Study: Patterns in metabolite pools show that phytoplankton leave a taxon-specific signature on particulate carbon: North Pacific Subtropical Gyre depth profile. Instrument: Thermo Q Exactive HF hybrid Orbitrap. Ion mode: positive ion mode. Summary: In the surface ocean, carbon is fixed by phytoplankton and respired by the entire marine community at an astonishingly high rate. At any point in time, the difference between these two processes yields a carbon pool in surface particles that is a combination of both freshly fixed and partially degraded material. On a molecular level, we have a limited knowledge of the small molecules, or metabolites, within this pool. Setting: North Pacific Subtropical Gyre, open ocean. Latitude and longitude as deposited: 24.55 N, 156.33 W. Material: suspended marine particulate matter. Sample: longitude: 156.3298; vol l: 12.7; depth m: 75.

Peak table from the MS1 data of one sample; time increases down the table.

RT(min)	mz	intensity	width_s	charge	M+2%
4.93	151.055	4.0e5	5	2	-
4.93	133.084	2.9e5	5	-	-
4.93	136.100	1.2e5	6	-	-
4.93	152.098	4.1e4	6	-	-
4.94	237.083	6.0e4	5	-	-
4.94	186.149	5.9e4	3	-	-
4.95	180.096	2.1e5	5	-	-
4.96	156.991	1.9e5	10	-	-
4.97	123.046	6.6e4	2	-	-
4.98	197.020	4.4e4	8	-	-
4.99	313.155	5.0e4	3	-	-
5.00	217.180	6.3e4	13	-	-
5.00	127.112	7.9e4	5	-	-
5.00	177.055	7.6e4	6	-	-
5.00	123.097	7.4e4	2	-	-
5.00	123.046	6.9e4	4	-	-
5.01	209.115	4.7e4	3	-	-
5.01	133.101	4.4e4	5	-	-
5.01	187.133	1.9e5	4	1	-
5.01	324.202	8.4e4	3	-	-
5.01	232.191	7.3e4	3	-	-
5.02	532.297	5.2e5	2	1	5
5.02	560.328	1.1e5	3	1	-
5.03	537.252	1.4e5	2	1	-
5.03	515.270	1.3e5	2	1	-
5.04	111.021	3.4e5	4	-	-
5.04	428.249	5.0e4	2	-	-
5.05	111.044	4.9e5	1	-	-
5.05	150.085	2.1e5	1	-	-
5.05	141.047	1.8e5	1	-	-
5.05	129.055	1.5e5	2	-	-
5.05	99.045	1.3e5	1	-	-
5.05	113.024	9.4e4	1	-	-
5.05	126.055	9.3e4	1	-	-
5.05	115.039	8.6e4	2	-	-
5.05	223.138	7.5e4	3	-	-
5.05	145.050	4.4e4	3	-	-
5.05	169.102	3.9e4	9	-	-
5.06	123.046	6.2e4	1	-	-
5.06	175.573	6.0e4	4	-	-
5.06	309.112	4.4e4	5	-	-
5.06	284.058	4.0e4	5	-	-
5.06	268.086	3.9e4	4	-	-
5.07	155.060	5.1e4	3	-	-
5.09	214.116	4.4e4	10	-	-
5.09	354.285	4.0e4	6	-	-
5.10	191.164	2.2e5	3	1	-
5.10	309.227	1.3e5	6	1	-
5.10	216.096	1.0e5	22	-	-
5.10	331.209	8.6e4	5	-	-
5.10	489.936	7.1e4	3	3	-
5.10	326.254	4.9e4	6	-	-
5.11	141.047	4.3e5	1	-	-
5.11	111.021	4.0e5	6	-	-
5.11	111.044	4.0e5	1	-	-
5.11	110.060	2.1e5	1	-	-
5.11	231.116	1.8e5	1	-	-
5.11	96.045	1.7e5	1	-	-
5.11	126.055	1.7e5	1	-	-
5.11	99.045	1.2e5	1	-	-
5.11	115.039	9.4e4	2	-	-
5.11	125.060	4.1e4	7	-	-
5.11	123.046	8.0e4	1	-	-
5.12	123.049	4.7e5	67	-	-
5.12	156.991	2.0e5	5	-	-
5.12	245.139	1.1e5	2	-	-
5.13	195.081	8.8e4	4	-	-
5.13	332.171	5.0e4	2	-	-
5.13	227.128	4.7e4	4	-	-
5.13	175.535	4.3e4	15	-	-
5.13	480.935	4.4e4	2	-	-
5.15	188.564	2.1e5	27	-	-
5.15	480.601	5.7e4	3	-	-
5.16	127.039	4.6e5	1	-	-
5.16	141.047	1.8e5	1	-	-
5.16	111.044	1.4e5	1	-	-
5.16	274.090	7.0e4	18	-	-
5.17	111.021	3.7e5	2	-	-
5.17	371.132	6.2e4	4	-	-
5.18	156.991	2.0e5	4	-	-
5.18	366.176	5.3e4	3	-	-
5.18	318.182	4.0e4	3	-	-
5.19	166.103	5.4e4	4	-	-
5.20	197.020	4.7e4	14	-	-
5.22	188.564	1.9e5	2	-	-
5.24	156.991	1.9e5	4	-	-
5.24	216.095	8.9e4	10	-	-
5.25	111.044	3.1e5	1	-	-
5.25	127.050	1.9e5	3	-	-
5.25	129.055	1.6e5	1	-	-
5.25	126.055	1.5e5	1	-	-
5.25	145.050	1.1e5	2	-	-
5.25	123.046	8.1e4	2	-	-
5.26	111.021	3.8e5	6	-	-
5.30	202.144	5.5e4	3	-	-
5.30	184.133	4.8e4	3	-	-
5.31	111.021	3.9e5	3	-	-
5.31	401.181	7.8e4	6	-	-
5.31	464.250	6.5e4	8	-	-
5.31	141.047	6.9e5	1	-	-
5.31	111.044	3.1e5	1	-	-
5.31	126.055	1.5e5	1	-	-
5.31	99.045	1.3e5	1	-	-
5.33	472.276	6.1e4	2	-	-
5.34	150.085	3.6e5	4	-	-
5.34	149.060	1.8e5	3	-	-
5.34	173.117	5.5e4	4	-	-
5.34	182.108	4.7e4	3	-	-
5.35	156.991	2.0e5	4	-	-
5.35	233.079	1.8e5	3	1	-
5.36	123.046	9.7e4	6	-	-
5.36	141.047	2.7e5	1	-	-
5.36	211.097	1.3e5	3	-	-
5.38	123.046	7.8e4	2	-	-
5.39	151.092	2.6e5	4	1	-
5.39	231.116	1.8e5	1	-	-
5.39	216.096	7.9e4	11	-	-
5.43	156.991	2.0e5	10	-	-
5.43	231.116	1.5e5	1	-	-
5.43	123.049	5.4e5	20	-	-
5.43	188.564	1.6e5	6	-	-
5.43	157.122	5.9e4	9	-	-
5.46	146.060	5.1e4	5	-	-
5.47	363.228	1.1e5	3	1	-
5.47	127.039	3.4e5	2	-	-
5.47	115.039	7.3e4	2	-	-
5.49	216.095	6.5e4	29	-	-
5.50	136.022	1.6e5	47	-	-
5.50	123.046	8.6e4	3	-	-
5.52	406.244	4.5e4	2	-	-
5.52	663.868	4.0e4	3	2	-
5.53	127.039	5.2e5	1	-	-
5.53	111.044	1.1e5	1	-	-
5.53	129.055	7.3e4	4	-	-
5.53	115.039	6.3e4	1	-	-
5.53	524.271	4.4e4	9	-	-
5.53	489.233	4.3e4	9	-	-
5.54	552.302	5.3e4	9	-	-
5.55	320.153	1.0e5	3	-	-
5.55	123.046	8.4e4	4	-	-
5.57	193.128	6.1e4	3	-	-
5.57	540.302	5.5e4	5	1	-
5.58	131.035	3.9e4	10	-	-
5.59	111.021	3.9e5	5	-	-
5.59	521.807	4.4e4	3	2	-
5.60	339.158	7.1e4	2	1	-
5.61	296.141	6.6e4	3	-	-
5.61	188.564	1.7e5	17	-	-
5.62	156.991	2.7e5	5	-	-
5.62	410.202	8.1e4	2	-	-
5.62	303.884	6.9e4	2	-	-
5.62	170.469	4.6e4	2	-	-
5.62	415.158	6.9e4	3	-	-
5.63	95.050	6.8e5	6	-	-
5.65	127.039	4.8e5	2	-	-
5.65	111.044	1.3e5	1	-	-
5.65	123.046	9.8e4	5	-	-
5.65	249.095	8.4e4	2	-	-
5.65	109.029	4.7e4	3	-	-
5.65	243.088	5.0e4	2	-	-
5.66	231.170	9.6e4	3	-	-
5.68	453.344	1.0e5	2	1	-
5.68	293.196	5.3e4	5	-	-
5.69	111.044	4.3e5	1	-	-
5.69	111.021	4.0e5	1	-	-
5.69	156.991	2.9e5	4	-	-
5.69	141.047	2.9e5	2	1	-
5.69	99.045	2.4e5	1	-	-
5.69	199.169	1.9e5	10	1	-
5.69	115.039	1.6e5	2	-	-
5.69	129.055	1.5e5	1	-	-
5.69	126.055	1.1e5	1	-	-
5.69	168.066	9.5e4	2	-	-
5.69	216.096	8.2e4	25	-	-
5.69	145.050	8.1e4	3	-	-
5.69	338.217	7.5e4	2	-	-
5.69	315.178	4.9e4	6	-	-
5.69	140.071	4.1e4	5	-	-
5.69	137.065	4.0e4	11	-	-
5.69	94.546	1.8e5	2	-	-
5.71	95.050	6.4e5	2	-	-
5.71	410.202	8.7e4	2	-	-
5.71	415.158	8.5e4	2	-	-
5.72	111.021	4.4e5	1	-	-
5.74	123.046	1.0e5	2	-	-
5.74	380.228	5.7e4	3	-	-
5.75	352.197	2.3e5	3	1	-
5.75	357.152	1.4e5	3	1	-
5.75	335.170	4.4e4	3	-	-
5.76	141.047	4.2e5	2	-	-
5.76	156.991	3.6e5	3	1	-
5.76	111.044	2.8e5	1	-	-
5.76	129.055	1.9e5	2	-	-
5.76	115.039	1.8e5	1	-	-
5.76	126.055	1.7e5	1	-	-
5.76	99.045	1.6e5	1	-	-
5.76	110.060	1.1e5	1	-	-
5.76	96.045	9.6e4	1	-	-
5.76	145.050	8.5e4	1	-	-
5.76	128.071	7.2e4	3	-	-
5.76	186.076	4.3e4	4	-	-
5.77	123.046	1.0e5	4	-	-
5.77	188.564	1.7e5	4	-	-
5.79	141.047	3.6e5	1	1	-
5.81	487.219	6.1e4	2	-	-
5.81	322.186	1.4e5	3	-	-
5.81	299.110	1.3e5	3	-	-
5.81	277.128	1.2e5	3	1	-
5.81	220.133	3.9e4	3	-	-
5.82	205.180	4.7e4	3	-	-
5.83	479.179	9.7e4	2	-	-
5.83	123.046	9.4e4	4	-	-
5.84	189.055	4.8e4	4	-	-
5.84	156.991	4.5e5	4	1	-
5.84	141.051	2.0e5	24	-	-
5.86	244.191	8.0e4	3	-	-
5.86	416.228	4.4e4	4	-	-
5.86	216.160	4.0e4	3	-	-
5.87	221.115	5.4e4	3	-	-
5.87	207.143	7.2e4	3	-	-
5.88	99.045	4.9e5	1	-	-
5.88	113.060	3.0e5	1	-	-
5.88	192.062	2.8e5	3	1	12
5.88	126.055	1.9e5	1	-	-
5.88	115.039	1.7e5	1	-	-
5.88	113.024	1.5e5	1	-	-
5.88	181.122	1.4e5	3	-	-
5.88	110.060	1.4e5	1	-	-
5.88	199.133	1.3e5	3	-	-
5.88	184.986	1.3e5	3	-	-
5.88	96.045	1.2e5	1	-	-
5.88	152.036	1.2e5	3	-	-
5.88	124.040	1.2e5	2	-	-
5.88	145.050	7.0e4	1	-	-
5.88	226.012	6.8e4	4	-	-
5.88	125.060	6.5e4	2	-	-
5.88	217.180	6.5e4	2	-	-
5.88	180.096	5.7e4	2	-	-
5.88	186.981	4.9e4	4	-	-
5.88	142.051	4.7e4	3	-	-
5.88	180.073	3.0e5	16	-	-
5.88	94.546	2.9e5	11	-	-
5.88	228.933	4.4e4	2	-	-
5.88	262.050	4.3e4	23	-	-
5.89	156.991	4.5e5	6	1	-
5.89	95.044	3.5e5	8	-	-
5.89	114.559	2.6e5	18	-	-
5.89	170.469	1.9e5	3	-	-
5.89	94.547	1.7e5	9	-	-
5.89	165.068	1.7e5	21	-	-
5.89	124.041	1.2e5	21	-	-
5.89	190.983	1.1e5	3	-	-
5.89	275.889	9.6e4	2	-	-
5.89	287.397	8.5e4	2	-	-
5.89	270.910	7.5e4	2	-	-
5.89	182.033	7.0e4	8	-	-
5.89	215.983	4.9e4	19	-	-
5.89	90.507	4.3e4	24	-	-
5.89	168.484	4.1e4	2	-	-
5.90	111.021	5.6e5	2	-	-
5.90	188.564	1.5e5	8	-	-
5.94	442.259	4.2e4	2	-	-
5.97	191.070	5.7e5	4	1	-
5.97	209.081	1.9e5	4	1	-
5.97	232.097	6.1e4	4	-	-
5.98	303.884	2.8e5	6	-	-
5.98	170.469	2.2e5	5	-	-
5.98	287.397	9.5e4	4	-	-
5.98	181.072	5.1e4	8	-	-
5.98	228.933	4.7e4	4	-	-
5.98	185.558	4.5e4	4	-	-
5.99	519.242	5.7e5	3	1	5
5.99	497.260	3.1e5	3	1	-
5.99	542.318	1.9e5	3	1	-
5.99	171.035	6.3e4	253	-	-
5.99	131.035	4.5e4	15	-	-
5.99	268.107	4.4e4	3	-	-
6.00	190.983	1.2e5	7	-	-
6.01	278.142	2.2e5	3	1	-
6.02	123.046	1.2e5	4	-	-
6.02	220.133	6.8e4	3	-	-
6.04	199.169	2.0e5	3	1	-
6.04	156.991	3.1e5	1	-	-
6.04	141.047	1.4e5	3	-	-
6.04	277.107	5.4e4	3	-	-
6.05	131.035	4.2e4	4	-	-
6.06	111.021	5.3e5	2	-	-
6.06	156.991	3.2e5	4	-	-
6.08	188.564	1.6e5	11	-	-
6.11	320.171	1.8e5	2	1	-
6.11	325.126	1.3e5	2	-	-
6.11	187.133	5.3e4	4	-	-
6.11	348.202	5.0e4	3	-	-
6.15	156.991	2.7e5	3	-	-
6.16	123.046	1.3e5	6	-	-
6.17	95.050	5.8e5	3	-	-
6.17	127.039	5.3e5	1	-	-
6.17	111.044	1.0e5	2	-	-
6.17	129.055	7.4e4	4	-	-
6.17	115.039	5.3e4	2	-	-
6.18	156.991	2.7e5	5	-	-
6.18	201.150	6.7e4	60	-	-
6.18	219.196	4.7e4	2	-	-
6.19	111.021	5.0e5	2	-	-
6.20	127.039	3.2e5	1	-	-
6.20	141.047	3.1e5	1	-	-
6.20	126.055	8.5e4	1	-	-
6.20	145.050	4.2e4	2	-	-
6.21	123.046	1.3e5	4	-	-
6.21	144.138	6.4e4	7	-	-
6.21	216.094	4.6e4	14	-	-
6.21	131.035	4.4e4	9	-	-
6.22	111.021	5.3e5	2	-	-
6.22	397.147	4.0e4	2	-	-
6.23	236.165	6.4e4	4	-	-
6.24	111.021	4.4e5	3	-	-
6.24	94.546	1.2e5	5	-	-
6.25	111.021	4.8e5	4	-	-
6.25	213.018	9.7e4	3	-	-
6.25	216.096	7.7e4	23	-	-
6.27	156.991	2.7e5	2	-	-
6.27	188.564	1.8e5	14	-	-
6.27	136.062	6.5e5	4	1	-
6.27	111.044	3.7e5	1	-	-
6.27	141.047	2.2e5	2	1	-
6.27	115.039	1.8e5	2	-	-
6.27	99.045	1.5e5	1	-	-
6.27	113.024	1.3e5	1	-	-
6.27	126.055	1.2e5	1	-	-
6.27	96.045	1.2e5	1	-	-
6.27	143.034	1.0e5	2	-	-
6.27	110.060	1.0e5	2	-	-
6.27	98.061	6.7e4	3	-	-
6.27	128.071	6.4e4	5	-	-
6.27	112.076	5.9e4	2	-	-
6.28	131.035	5.0e4	7	-	-
6.28	167.994	1.8e5	4	-	-
6.29	183.989	2.2e5	5	-	-
6.30	283.718	3.5e5	2	2	-
6.30	156.991	3.1e5	3	-	-
6.30	566.428	3.1e5	2	1	-
6.30	611.486	1.0e5	2	1	-
6.30	588.410	7.4e4	2	1	-
6.31	361.197	5.2e4	3	-	-
6.32	94.546	1.1e5	11	-	-
6.32	94.547	7.1e4	10	-	-
6.32	360.191	4.5e4	2	-	-
6.33	95.050	4.8e5	2	-	-
6.33	141.047	2.5e5	2	-	-
6.33	218.157	2.2e5	55	1	-
6.33	231.116	1.4e5	1	-	-
6.33	175.169	7.7e4	3	-	-
6.33	216.096	7.0e4	1	-	-
6.33	157.159	3.9e4	4	-	-
6.34	127.039	3.6e5	2	-	-
6.34	111.044	8.1e4	2	-	-
6.36	156.991	2.6e5	3	-	-
6.37	198.149	2.6e5	3	1	-
6.37	216.160	2.5e5	3	1	-
6.37	261.217	9.2e4	2	-	-
6.37	296.141	9.0e4	2	-	-
6.37	624.360	4.8e4	9	-	-
6.37	238.141	3.9e4	2	-	-
6.38	156.991	2.9e5	6	-	-
6.40	216.095	6.2e4	9	-	-
6.41	369.152	4.9e4	2	-	-
6.42	364.197	6.6e4	3	-	-
6.43	216.096	6.7e4	11	-	-
6.44	188.564	1.6e5	2	-	-
6.44	216.160	1.8e5	4	1	-
6.46	219.196	6.6e4	3	-	-
6.47	95.050	4.4e5	8	-	-
6.47	123.046	1.3e5	18	-	-
6.48	203.121	6.4e4	4	-	-
6.50	131.035	5.5e4	11	-	-
6.52	136.062	4.8e5	2	-	-
6.52	95.050	3.6e5	3	-	-
6.52	141.047	1.5e5	2	-	-
6.53	156.991	3.4e5	2	-	-
6.53	291.217	6.4e4	6	-	-
6.53	308.243	4.0e4	5	-	-
6.54	591.263	3.2e5	2	1	-
6.54	569.281	1.7e5	2	1	-
6.54	614.339	8.8e4	2	1	-
6.55	131.035	5.7e4	5	-	-
6.56	156.991	2.8e5	2	-	-
6.57	111.021	6.2e5	1	-	-
6.57	94.547	7.8e4	7	-	-
6.58	211.170	5.9e4	5	-	-
6.60	216.096	6.7e4	7	-	-
6.61	188.564	2.1e5	18	-	-
6.61	219.143	4.5e4	3	-	-
6.61	156.991	2.7e5	2	-	-
6.61	123.046	1.3e5	13	-	-
6.63	213.185	5.7e4	4	-	-
6.65	94.546	1.1e5	5	-	-
6.66	274.090	8.3e4	15	-	-
6.66	343.212	8.3e4	2	-	-
6.66	216.096	7.4e4	6	-	-
6.67	111.021	7.0e5	1	-	-
